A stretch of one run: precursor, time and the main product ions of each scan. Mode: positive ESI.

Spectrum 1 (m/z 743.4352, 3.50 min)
| m/z | rel. int. |
|---|---|
| 133.085 | 15 |
| 177.112 | 7 |
| 525.284 | 6 |
| 732.409 | 13 |
| 732.911 | 8 |
| 739.952 | 6 |
| 740.399 | 12 |
| 740.923 | 100 |
| 741.427 | 74 |
| 741.927 | 37 |

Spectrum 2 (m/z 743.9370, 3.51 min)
| m/z | rel. int. |
|---|---|
| 133.085 | 26 |
| 419.230 | 9 |
| 481.260 | 10 |
| 525.286 | 12 |
| 732.408 | 15 |
| 740.398 | 17 |
| 740.923 | 100 |
| 741.427 | 89 |
| 741.927 | 29 |
| 742.426 | 22 |

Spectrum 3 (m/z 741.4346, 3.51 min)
| m/z | rel. int. |
|---|---|
| 133.085 | 19 |
| 349.182 | 9 |
| 437.230 | 10 |
| 729.937 | 15 |
| 730.434 | 15 |
| 732.411 | 9 |
| 738.448 | 60 |
| 738.949 | 50 |
| 739.449 | 15 |
| 741.425 | 100 |

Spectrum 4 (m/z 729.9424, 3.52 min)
| m/z | rel. int. |
|---|---|
| 133.085 | 16 |
| 177.109 | 13 |
| 195.118 | 6 |
| 243.117 | 6 |
| 261.131 | 6 |
| 437.235 | 8 |
| 481.266 | 5 |
| 721.417 | 9 |
| 727.394 | 8 |
| 729.934 | 100 |

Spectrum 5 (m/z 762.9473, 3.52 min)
| m/z | rel. int. |
|---|---|
| 133.085 | 24 |
| 177.112 | 10 |
| 393.208 | 9 |
| 437.235 | 7 |
| 481.260 | 9 |
| 751.946 | 14 |
| 752.452 | 6 |
| 760.461 | 75 |
| 760.963 | 47 |
| 762.937 | 100 |

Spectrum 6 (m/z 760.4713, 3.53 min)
| m/z | rel. int. |
|---|---|
| 133.086 | 26 |
| 177.113 | 7 |
| 305.157 | 9 |
| 349.182 | 8 |
| 481.260 | 8 |
| 525.286 | 9 |
| 752.444 | 7 |
| 752.949 | 8 |
| 754.924 | 7 |
| 760.462 | 100 |

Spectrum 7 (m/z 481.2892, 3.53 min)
| m/z | rel. int. |
|---|---|
| 133.086 | 83 |
| 177.110 | 50 |
| 195.120 | 32 |
| 221.138 | 34 |
| 283.175 | 28 |
| 327.200 | 35 |
| 415.250 | 41 |
| 459.282 | 29 |
| 479.252 | 28 |
| 481.283 | 100 |

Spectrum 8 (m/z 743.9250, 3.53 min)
| m/z | rel. int. |
|---|---|
| 133.085 | 17 |
| 305.158 | 8 |
| 393.210 | 8 |
| 437.233 | 8 |
| 481.261 | 8 |
| 732.409 | 12 |
| 740.393 | 8 |
| 740.925 | 100 |
| 741.427 | 96 |
| 741.928 | 39 |

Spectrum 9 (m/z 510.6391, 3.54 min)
| m/z | rel. int. |
|---|---|
| 133.085 | 100 |
| 177.110 | 42 |
| 195.122 | 28 |
| 283.173 | 26 |
| 371.229 | 27 |
| 437.233 | 30 |
| 501.962 | 48 |
| 503.289 | 68 |
| 503.956 | 39 |
| 508.957 | 65 |

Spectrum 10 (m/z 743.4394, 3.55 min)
| m/z | rel. int. |
|---|---|
| 133.085 | 30 |
| 177.111 | 13 |
| 393.209 | 10 |
| 525.284 | 11 |
| 569.318 | 11 |
| 732.412 | 11 |
| 740.393 | 10 |
| 740.924 | 100 |
| 741.427 | 77 |
| 741.924 | 32 |

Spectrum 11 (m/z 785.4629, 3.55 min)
| m/z | rel. int. |
|---|---|
| 133.084 | 23 |
| 177.109 | 15 |
| 349.187 | 10 |
| 481.258 | 12 |
| 773.954 | 10 |
| 774.953 | 11 |
| 782.473 | 83 |
| 782.976 | 66 |
| 783.477 | 42 |
| 785.451 | 100 |

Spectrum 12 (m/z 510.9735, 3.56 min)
| m/z | rel. int. |
|---|---|
| 133.085 | 59 |
| 177.108 | 33 |
| 221.140 | 29 |
| 371.226 | 36 |
| 503.293 | 47 |
| 503.956 | 29 |
| 507.302 | 30 |
| 508.954 | 39 |
| 509.293 | 25 |
| 510.967 | 100 |

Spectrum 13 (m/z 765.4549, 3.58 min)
| m/z | rel. int. |
|---|---|
| 133.085 | 64 |
| 177.114 | 33 |
| 419.224 | 11 |
| 437.230 | 12 |
| 481.259 | 19 |
| 525.293 | 13 |
| 762.414 | 20 |
| 762.936 | 95 |
| 763.440 | 100 |
| 763.940 | 62 |

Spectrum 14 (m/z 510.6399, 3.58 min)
| m/z | rel. int. |
|---|---|
| 133.084 | 100 |
| 177.111 | 62 |
| 199.122 | 31 |
| 221.139 | 39 |
| 265.166 | 25 |
| 327.202 | 30 |
| 371.227 | 28 |
| 401.894 | 26 |
| 415.252 | 55 |
| 501.960 | 30 |

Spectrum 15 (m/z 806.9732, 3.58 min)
| m/z | rel. int. |
|---|---|
| 133.085 | 46 |
| 177.111 | 17 |
| 371.223 | 11 |
| 437.234 | 17 |
| 481.262 | 10 |
| 569.315 | 15 |
| 798.441 | 10 |
| 804.486 | 69 |
| 804.990 | 58 |
| 806.964 | 100 |

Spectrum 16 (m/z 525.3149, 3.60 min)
| m/z | rel. int. |
|---|---|
| 133.084 | 41 |
| 177.111 | 23 |
| 239.148 | 21 |
| 283.173 | 22 |
| 516.311 | 29 |
| 517.960 | 18 |
| 518.631 | 19 |
| 521.984 | 19 |
| 523.637 | 32 |
| 525.307 | 100 |

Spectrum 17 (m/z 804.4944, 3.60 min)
| m/z | rel. int. |
|---|---|
| 133.084 | 34 |
| 177.112 | 12 |
| 393.209 | 9 |
| 437.233 | 9 |
| 481.263 | 10 |
| 569.312 | 11 |
| 657.358 | 9 |
| 795.972 | 13 |
| 798.455 | 9 |
| 804.489 | 100 |

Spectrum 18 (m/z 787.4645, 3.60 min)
| m/z | rel. int. |
|---|---|
| 133.084 | 19 |
| 177.111 | 8 |
| 221.139 | 8 |
| 365.135 | 7 |
| 776.437 | 7 |
| 784.431 | 7 |
| 784.950 | 51 |
| 785.449 | 31 |
| 785.960 | 27 |
| 787.454 | 100 |

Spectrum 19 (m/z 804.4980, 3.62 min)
| m/z | rel. int. |
|---|---|
| 133.085 | 43 |
| 175.093 | 11 |
| 305.152 | 11 |
| 315.185 | 10 |
| 327.202 | 11 |
| 349.178 | 9 |
| 525.282 | 18 |
| 569.312 | 21 |
| 795.978 | 9 |
| 804.488 | 100 |

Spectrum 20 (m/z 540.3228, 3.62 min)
| m/z | rel. int. |
|---|---|
| 133.085 | 40 |
| 177.111 | 28 |
| 327.199 | 28 |
| 532.635 | 31 |
| 532.974 | 22 |
| 536.660 | 27 |
| 536.991 | 47 |
| 538.312 | 56 |
| 538.643 | 31 |
| 540.316 | 100 |

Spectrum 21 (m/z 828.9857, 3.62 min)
| m/z | rel. int. |
|---|---|
| 133.085 | 33 |
| 177.112 | 19 |
| 199.097 | 11 |
| 349.184 | 13 |
| 393.208 | 11 |
| 481.262 | 11 |
| 525.290 | 11 |
| 826.500 | 97 |
| 826.999 | 48 |
| 828.976 | 100 |

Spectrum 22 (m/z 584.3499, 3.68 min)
| m/z | rel. int. |
|---|---|
| 133.083 | 44 |
| 177.111 | 22 |
| 575.015 | 20 |
| 576.999 | 21 |
| 580.684 | 28 |
| 581.020 | 55 |
| 581.354 | 34 |
| 582.338 | 100 |
| 582.673 | 31 |
| 584.342 | 47 |

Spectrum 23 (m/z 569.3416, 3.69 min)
| m/z | rel. int. |
|---|---|
| 133.085 | 100 |
| 177.112 | 67 |
| 239.146 | 57 |
| 265.157 | 53 |
| 371.225 | 44 |
| 554.989 | 48 |
| 561.989 | 44 |
| 566.348 | 60 |
| 567.308 | 46 |
| 567.658 | 59 |

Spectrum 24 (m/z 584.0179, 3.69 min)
| m/z | rel. int. |
|---|---|
| 133.085 | 49 |
| 177.111 | 27 |
| 481.263 | 25 |
| 575.678 | 19 |
| 580.678 | 34 |
| 581.014 | 27 |
| 581.356 | 26 |
| 581.982 | 20 |
| 582.336 | 69 |
| 584.010 | 100 |

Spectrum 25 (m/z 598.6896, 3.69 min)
| m/z | rel. int. |
|---|---|
| 133.084 | 80 |
| 177.113 | 52 |
| 459.276 | 48 |
| 503.298 | 40 |
| 590.025 | 40 |
| 595.360 | 92 |
| 595.699 | 46 |
| 596.028 | 47 |
| 596.664 | 39 |
| 597.011 | 100 |

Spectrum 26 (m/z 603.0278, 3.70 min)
| m/z | rel. int. |
|---|---|
| 177.107 | 59 |
| 525.284 | 70 |
| 595.353 | 73 |
| 597.018 | 100 |
| 597.677 | 51 |
| 598.664 | 70 |
| 599.342 | 46 |
| 601.037 | 93 |
| 601.369 | 50 |
| 603.021 | 83 |

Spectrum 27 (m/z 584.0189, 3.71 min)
| m/z | rel. int. |
|---|---|
| 133.085 | 36 |
| 177.110 | 44 |
| 239.150 | 25 |
| 265.165 | 17 |
| 327.208 | 18 |
| 459.285 | 19 |
| 503.303 | 17 |
| 581.347 | 21 |
| 582.339 | 29 |
| 584.010 | 100 |

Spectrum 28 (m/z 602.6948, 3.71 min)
| m/z | rel. int. |
|---|---|
| 133.085 | 89 |
| 525.283 | 66 |
| 595.362 | 65 |
| 597.010 | 96 |
| 597.349 | 92 |
| 597.675 | 61 |
| 598.666 | 100 |
| 599.014 | 83 |
| 599.355 | 84 |
| 601.041 | 75 |

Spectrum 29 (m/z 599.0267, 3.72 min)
| m/z | rel. int. |
|---|---|
| 113.060 | 40 |
| 133.085 | 71 |
| 177.113 | 29 |
| 525.287 | 31 |
| 591.339 | 28 |
| 592.013 | 26 |
| 595.360 | 32 |
| 595.692 | 33 |
| 597.008 | 100 |
| 597.344 | 74 |

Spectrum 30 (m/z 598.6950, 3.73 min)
| m/z | rel. int. |
|---|---|
| 133.086 | 83 |
| 177.113 | 76 |
| 211.099 | 46 |
| 283.170 | 76 |
| 349.179 | 48 |
| 371.225 | 52 |
| 415.248 | 57 |
| 437.235 | 52 |
| 584.332 | 46 |
| 597.005 | 100 |

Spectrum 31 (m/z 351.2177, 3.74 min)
| m/z | rel. int. |
|---|---|
| 105.070 | 12 |
| 127.073 | 10 |
| 127.114 | 11 |
| 153.090 | 16 |
| 276.707 | 11 |
| 285.084 | 12 |
| 323.096 | 11 |
| 345.161 | 14 |
| 349.165 | 27 |
| 349.198 | 100 |

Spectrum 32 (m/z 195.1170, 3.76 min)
| m/z | rel. int. |
|---|---|
| 91.052 | 6 |
| 105.068 | 6 |
| 109.100 | 6 |
| 111.024 | 6 |
| 125.034 | 10 |
| 137.040 | 6 |
| 139.048 | 8 |
| 149.135 | 6 |
| 185.076 | 6 |
| 195.114 | 100 |

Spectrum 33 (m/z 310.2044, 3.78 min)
| m/z | rel. int. |
|---|---|
| 100.075 | 100 |
| 109.026 | 40 |
| 128.107 | 52 |
| 155.105 | 37 |
| 193.157 | 63 |
| 194.126 | 33 |
| 207.136 | 54 |
| 211.170 | 45 |
| 275.200 | 57 |
| 293.209 | 53 |

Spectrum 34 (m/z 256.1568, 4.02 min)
| m/z | rel. int. |
|---|---|
| 105.033 | 27 |
| 117.090 | 6 |
| 163.075 | 100 |
| 164.078 | 12 |
| 239.126 | 5 |

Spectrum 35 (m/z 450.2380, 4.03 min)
| m/z | rel. int. |
|---|---|
| 111.043 | 8 |
| 155.070 | 10 |
| 227.129 | 6 |
| 413.218 | 8 |
| 433.204 | 100 |
| 434.209 | 23 |
| 435.212 | 5 |

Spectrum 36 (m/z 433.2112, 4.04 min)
| m/z | rel. int. |
|---|---|
| 111.042 | 8 |
| 155.068 | 23 |
| 227.127 | 18 |
| 231.118 | 10 |
| 243.120 | 6 |
| 245.138 | 6 |
| 389.181 | 8 |
| 401.219 | 10 |
| 413.217 | 5 |
| 433.206 | 100 |

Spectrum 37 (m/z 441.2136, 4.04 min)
| m/z | rel. int. |
|---|---|
| 117.068 | 7 |
| 117.091 | 6 |
| 128.111 | 6 |
| 157.098 | 7 |
| 237.086 | 6 |
| 267.115 | 12 |
| 316.693 | 6 |
| 387.254 | 6 |
| 439.225 | 7 |
| 441.207 | 100 |

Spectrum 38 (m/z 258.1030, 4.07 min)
| m/z | rel. int. |
|---|---|
| 105.032 | 33 |
| 117.091 | 15 |
| 163.075 | 100 |
| 164.079 | 12 |
| 173.156 | 4 |
| 239.126 | 67 |
| 240.130 | 41 |
| 255.764 | 5 |
| 258.099 | 20 |

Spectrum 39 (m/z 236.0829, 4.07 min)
| m/z | rel. int. |
|---|---|
| 105.032 | 30 |
| 117.090 | 10 |
| 163.075 | 100 |

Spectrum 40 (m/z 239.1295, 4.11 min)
| m/z | rel. int. |
|---|---|
| 105.033 | 31 |
| 106.036 | 6 |
| 117.087 | 7 |
| 163.075 | 100 |
| 164.079 | 12 |

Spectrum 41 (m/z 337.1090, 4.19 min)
| m/z | rel. int. |
|---|---|
| 143.086 | 50 |
| 153.092 | 61 |
| 155.071 | 50 |
| 159.067 | 48 |
| 166.127 | 52 |
| 289.190 | 50 |
| 317.207 | 50 |
| 331.214 | 48 |
| 335.178 | 93 |
| 335.218 | 100 |

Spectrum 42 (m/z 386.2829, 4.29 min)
| m/z | rel. int. |
|---|---|
| 109.065 | 14 |
| 123.080 | 9 |
| 123.115 | 9 |
| 157.083 | 9 |
| 182.093 | 24 |
| 183.088 | 13 |
| 224.093 | 10 |
| 323.219 | 9 |
| 349.209 | 10 |
| 386.280 | 100 |

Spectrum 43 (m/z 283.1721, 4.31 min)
| m/z | rel. int. |
|---|---|
| 107.049 | 100 |
| 108.052 | 13 |
| 147.079 | 6 |
| 157.068 | 5 |
| 159.085 | 5 |
| 173.095 | 5 |
| 187.165 | 5 |
| 189.126 | 17 |
| 190.130 | 8 |
| 215.199 | 6 |

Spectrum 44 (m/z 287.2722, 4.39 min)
| m/z | rel. int. |
|---|---|
| 103.074 | 5 |
| 123.118 | 5 |
| 131.105 | 6 |
| 173.151 | 6 |
| 181.157 | 6 |
| 226.216 | 100 |
| 227.218 | 16 |
| 270.241 | 23 |
| 285.276 | 16 |
| 287.268 | 73 |

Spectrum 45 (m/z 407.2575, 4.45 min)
| m/z | rel. int. |
|---|---|
| 121.037 | 50 |
| 139.050 | 36 |
| 144.111 | 29 |
| 227.025 | 31 |
| 241.131 | 30 |
| 305.216 | 33 |
| 371.251 | 100 |
| 385.190 | 29 |
| 387.234 | 67 |
| 405.222 | 38 |

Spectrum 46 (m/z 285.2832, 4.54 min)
| m/z | rel. int. |
|---|---|
| 103.073 | 8 |
| 109.098 | 7 |
| 125.102 | 5 |
| 135.113 | 8 |
| 139.081 | 6 |
| 161.134 | 5 |
| 195.172 | 10 |
| 240.231 | 73 |
| 241.235 | 18 |
| 285.287 | 100 |

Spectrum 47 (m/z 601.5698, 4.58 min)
| m/z | rel. int. |
|---|---|
| 124.079 | 8 |
| 193.099 | 11 |
| 240.230 | 46 |
| 241.234 | 16 |
| 242.238 | 8 |
| 261.111 | 8 |
| 301.284 | 100 |
| 302.289 | 24 |
| 303.297 | 8 |
| 353.204 | 9 |

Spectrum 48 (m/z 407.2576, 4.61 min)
| m/z | rel. int. |
|---|---|
| 121.039 | 64 |
| 126.056 | 44 |
| 139.046 | 100 |
| 211.146 | 46 |
| 241.073 | 54 |
| 359.219 | 42 |
| 369.164 | 41 |
| 389.239 | 71 |
| 405.223 | 42 |
| 405.250 | 58 |

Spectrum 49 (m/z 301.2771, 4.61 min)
| m/z | rel. int. |
|---|---|
| 240.231 | 100 |
| 241.233 | 25 |
| 265.217 | 4 |

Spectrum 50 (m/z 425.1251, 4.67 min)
| m/z | rel. int. |
|---|---|
| 189.109 | 29 |
| 308.158 | 39 |
| 317.193 | 29 |
| 369.313 | 29 |
| 387.230 | 46 |
| 395.076 | 44 |
| 396.077 | 33 |
| 410.093 | 100 |
| 412.121 | 31 |
| 423.272 | 40 |

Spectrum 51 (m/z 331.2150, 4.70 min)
| m/z | rel. int. |
|---|---|
| 149.058 | 22 |
| 149.130 | 14 |
| 171.101 | 31 |
| 251.236 | 15 |
| 279.136 | 12 |
| 279.196 | 17 |
| 280.262 | 15 |
| 295.192 | 14 |
| 298.274 | 23 |
| 316.284 | 100 |

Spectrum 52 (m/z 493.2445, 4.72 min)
| m/z | rel. int. |
|---|---|
| 121.046 | 9 |
| 172.110 | 9 |
| 198.099 | 8 |
| 239.169 | 8 |
| 249.122 | 8 |
| 268.097 | 9 |
| 289.170 | 8 |
| 303.232 | 8 |
| 491.303 | 16 |
| 493.239 | 100 |

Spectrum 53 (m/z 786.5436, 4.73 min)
| m/z | rel. int. |
|---|---|
| 183.101 | 17 |
| 250.256 | 12 |
| 278.251 | 21 |
| 280.261 | 29 |
| 288.290 | 12 |
| 298.271 | 24 |
| 316.284 | 100 |
| 317.288 | 25 |
| 425.132 | 14 |
| 427.264 | 11 |

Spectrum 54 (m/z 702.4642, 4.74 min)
| m/z | rel. int. |
|---|---|
| 250.251 | 6 |
| 260.234 | 6 |
| 278.249 | 6 |
| 280.262 | 24 |
| 281.269 | 5 |
| 298.271 | 17 |
| 316.283 | 100 |
| 317.286 | 36 |
| 489.497 | 5 |
| 699.366 | 6 |

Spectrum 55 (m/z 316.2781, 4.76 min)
| m/z | rel. int. |
|---|---|
| 105.031 | 14 |
| 123.115 | 16 |
| 149.059 | 20 |
| 150.064 | 10 |
| 183.098 | 10 |
| 250.252 | 18 |
| 262.248 | 10 |
| 278.246 | 10 |
| 280.262 | 100 |
| 281.265 | 31 |

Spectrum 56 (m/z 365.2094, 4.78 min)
| m/z | rel. int. |
|---|---|
| 139.049 | 36 |
| 167.077 | 41 |
| 177.162 | 37 |
| 191.066 | 36 |
| 200.156 | 39 |
| 207.046 | 36 |
| 257.979 | 41 |
| 264.114 | 36 |
| 347.197 | 61 |
| 365.207 | 100 |

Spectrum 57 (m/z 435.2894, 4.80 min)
| m/z | rel. int. |
|---|---|
| 105.070 | 32 |
| 121.042 | 71 |
| 139.050 | 80 |
| 240.135 | 29 |
| 317.073 | 31 |
| 337.178 | 35 |
| 351.652 | 32 |
| 370.185 | 32 |
| 433.152 | 37 |
| 433.251 | 100 |

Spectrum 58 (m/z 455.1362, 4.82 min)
| m/z | rel. int. |
|---|---|
| 109.101 | 24 |
| 123.118 | 26 |
| 135.119 | 25 |
| 157.103 | 25 |
| 387.097 | 28 |
| 406.225 | 28 |
| 425.080 | 31 |
| 440.111 | 100 |
| 441.106 | 40 |
| 453.110 | 25 |

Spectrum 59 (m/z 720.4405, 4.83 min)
| m/z | rel. int. |
|---|---|
| 270.274 | 12 |
| 288.289 | 100 |
| 289.290 | 14 |
| 357.091 | 6 |
| 385.084 | 6 |
| 400.115 | 6 |
| 403.104 | 55 |
| 404.102 | 14 |
| 433.147 | 48 |
| 434.149 | 16 |

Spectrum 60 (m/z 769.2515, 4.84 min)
| m/z | rel. int. |
|---|---|
| 172.123 | 11 |
| 335.218 | 100 |
| 336.223 | 44 |
| 337.103 | 61 |
| 337.159 | 16 |
| 337.211 | 13 |
| 337.234 | 12 |
| 425.089 | 23 |
| 455.130 | 31 |
| 456.126 | 17 |

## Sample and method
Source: Homo sapiens
Mass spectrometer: maXis
Material: skin swab
Project: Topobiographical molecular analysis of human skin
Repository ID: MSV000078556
